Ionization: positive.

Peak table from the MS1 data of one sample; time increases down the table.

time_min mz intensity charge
14.61 592.591 1.8e1 -
14.61 138.980 1.1e1 -
14.61 146.979 9.1e0 -
14.62 102.512 7.1e0 -
14.63 508.498 1.3e1 -
14.63 1023.472 7.1e0 -
14.64 115.970 2.2e1 -
14.65 554.580 1.1e1 -
14.65 300.982 1.0e1 -
14.65 724.388 9.1e0 -
14.65 643.120 6.1e0 -
14.65 154.971 6.1e0 -
14.65 580.222 1.3e1 -
14.65 604.584 1.1e1 -
14.65 114.020 1.1e1 -
14.65 481.476 5.1e0 -
14.66 654.346 3.7e1 -
14.66 620.621 1.9e1 -
14.66 508.269 1.6e1 -
14.66 290.613 1.2e1 -
14.66 149.028 1.0e1 -
14.66 632.619 1.0e1 -
14.66 490.446 1.0e1 -
14.66 780.253 8.1e0 -
14.66 782.206 5.1e0 -
14.66 239.250 5.1e0 -
14.67 641.164 9.1e0 -
14.68 270.101 3.4e1 -
14.68 101.015 1.0e1 -
14.69 182.973 4.1e1 -
14.69 223.997 3.1e1 -
14.69 101.514 1.4e1 -
14.69 551.545 7.1e0 -
14.70 145.964 2.4e1 -
14.70 543.199 1.8e1 -
14.71 536.532 1.7e1 -
14.71 482.477 1.4e1 -
14.71 146.988 8.1e0 -
14.71 591.574 5.5e0 -
14.71 505.469 5.1e0 -
14.71 448.263 3.8e1 -
14.72 522.509 1.2e1 -
14.72 153.968 8.1e0 -
14.73 483.283 2.3e1 -
14.73 660.640 1.1e1 -
14.73 291.902 6.1e0 -
14.74 145.956 2.1e1 -
14.74 468.465 1.9e1 -
14.74 641.128 1.6e1 -
14.74 605.570 9.1e0 -
14.74 504.452 8.3e0 -
14.75 578.571 2.0e1 -
14.75 618.600 1.3e1 -
14.75 185.992 5.3e0 -
14.76 284.921 3.0e1 -
14.76 111.522 4.6e1 -
14.76 145.961 2.8e1 -
14.76 186.991 2.8e1 -
14.76 534.521 1.8e1 -
14.76 634.649 1.6e1 -
14.76 544.489 1.0e1 -
14.77 466.271 3.0e1 -
14.77 141.963 2.8e1 -
14.77 493.452 8.1e0 -
14.77 103.960 6.1e0 -
14.78 223.997 3.3e1 -
14.78 639.144 2.8e1 -
14.78 101.073 2.8e1 -
14.78 456.452 1.1e1 -
14.78 154.974 9.8e0 -
14.79 538.541 1.3e1 -
14.80 102.133 1.3e1 -
14.80 156.998 1.0e1 -
14.80 454.452 9.7e0 -
14.81 141.989 4.1e1 -
14.81 501.390 1.3e1 -
14.82 505.273 3.3e1 -
14.82 580.586 2.1e1 -
14.82 522.515 1.9e1 -
14.82 117.962 1.3e1 -
14.82 483.301 8.1e0 -
14.82 101.076 3.5e1 -
14.82 520.503 2.0e1 -
14.82 622.644 1.6e1 -
14.82 620.626 1.2e1 -
14.82 558.511 9.1e0 -
14.82 149.025 7.1e0 -
14.83 508.503 1.9e1 -
14.83 101.509 1.5e1 -
14.83 560.532 1.3e1 -
14.83 124.963 7.1e0 -
14.83 692.721 6.9e0 -
14.85 186.987 3.5e1 -
14.85 494.485 2.8e1 -
14.85 592.605 1.3e1 -
14.85 687.126 1.0e1 -
14.85 483.462 8.1e0 -
14.86 541.221 3.7e1 -
14.86 245.888 3.0e1 -
14.86 596.606 1.7e1 -
14.86 567.583 1.0e1 -
14.86 158.967 6.1e0 -
14.87 241.896 3.0e1 -
14.87 532.493 1.9e1 -
14.87 484.497 1.4e1 -
14.87 644.623 1.4e1 -
14.88 144.985 2.5e1 -
14.88 102.133 1.7e1 -
14.88 586.521 1.0e1 -
14.88 154.986 8.2e0 -
14.88 928.245 6.1e0 -
14.89 595.611 1.0e1 -
14.89 715.193 1.0e1 -
14.89 558.502 9.1e0 -
14.90 550.550 2.2e1 -
14.90 588.554 1.4e1 -
14.90 623.638 1.3e1 -
14.90 117.970 1.2e1 -
14.90 513.535 8.0e0 -
14.91 284.922 4.3e1 -
14.91 566.574 2.7e1 -
14.91 576.563 2.1e1 -
14.91 592.590 1.8e1 -
14.92 548.523 1.8e1 -
14.92 652.666 1.7e1 -
14.92 508.272 1.5e1 -
14.93 338.344 2.0e1 -
14.93 538.546 1.9e1 -
14.93 145.963 3.2e1 -
14.93 485.298 2.2e1 -
14.93 482.485 1.7e1 -
14.94 165.996 3.0e1 -
14.94 490.443 9.1e0 -
14.94 702.711 7.1e0 -
14.95 142.995 2.7e1 -
14.95 522.515 2.5e1 -
14.95 534.507 2.3e1 -
14.95 117.962 1.7e1 -
14.96 245.885 3.3e1 -
14.96 562.534 2.1e1 -
14.96 286.917 1.9e1 -
14.96 646.635 1.6e1 -
14.96 492.468 1.4e1 -
14.96 531.480 6.1e0 -
14.97 115.970 3.3e1 -
14.97 496.498 3.0e1 -
14.97 256.926 2.3e1 -
14.97 520.492 1.7e1 -
14.97 621.618 1.1e1 -
14.98 633.619 9.1e0 -
14.98 581.585 9.1e0 -
14.98 508.495 2.5e1 -
14.98 637.307 1.7e1 -
14.98 479.447 7.1e0 -
14.99 284.918 4.1e1 -
14.99 339.175 1.8e1 -
15.00 286.925 2.5e1 -
15.00 641.144 1.1e1 -
15.01 543.218 1.9e1 -
15.01 580.210 1.4e1 -
15.01 454.450 1.2e1 -
15.01 101.969 1.1e1 -
15.01 287.913 9.5e0 -
15.01 570.501 8.3e0 -
15.02 145.967 4.4e1 -
15.02 560.523 1.9e1 -
15.02 271.250 1.5e1 -
15.03 526.538 2.7e1 -
15.03 548.530 2.6e1 -
15.03 480.462 2.2e1 -
15.03 113.520 1.4e1 -
15.03 523.504 1.0e1 -
15.04 564.554 2.2e1 -
15.04 550.547 2.0e1 -
15.04 630.606 1.4e1 -
15.04 687.148 9.1e0 -
15.04 583.634 9.1e0 -
15.04 100.963 1.8e1 -
15.04 649.652 1.6e1 -
15.04 185.994 1.3e1 -
15.04 704.725 1.0e1 -
15.05 566.578 3.1e1 -
15.05 518.486 1.5e1 -
15.05 561.510 1.2e1 -
15.05 110.974 8.1e0 -
15.06 534.507 2.8e1 -
15.06 506.476 2.7e1 -
15.06 158.991 1.3e1 -
15.06 629.591 1.2e1 -
15.06 124.970 1.0e1 -
15.06 682.173 9.1e0 -
15.06 188.986 7.1e0 -
15.07 553.572 1.3e1 -
15.07 102.513 1.3e1 -
15.07 514.539 1.1e1 -
15.08 610.637 2.2e1 -
15.08 113.970 1.8e1 -
15.08 650.664 1.6e1 -
15.08 538.209 1.1e1 -
15.08 102.014 8.1e0 -
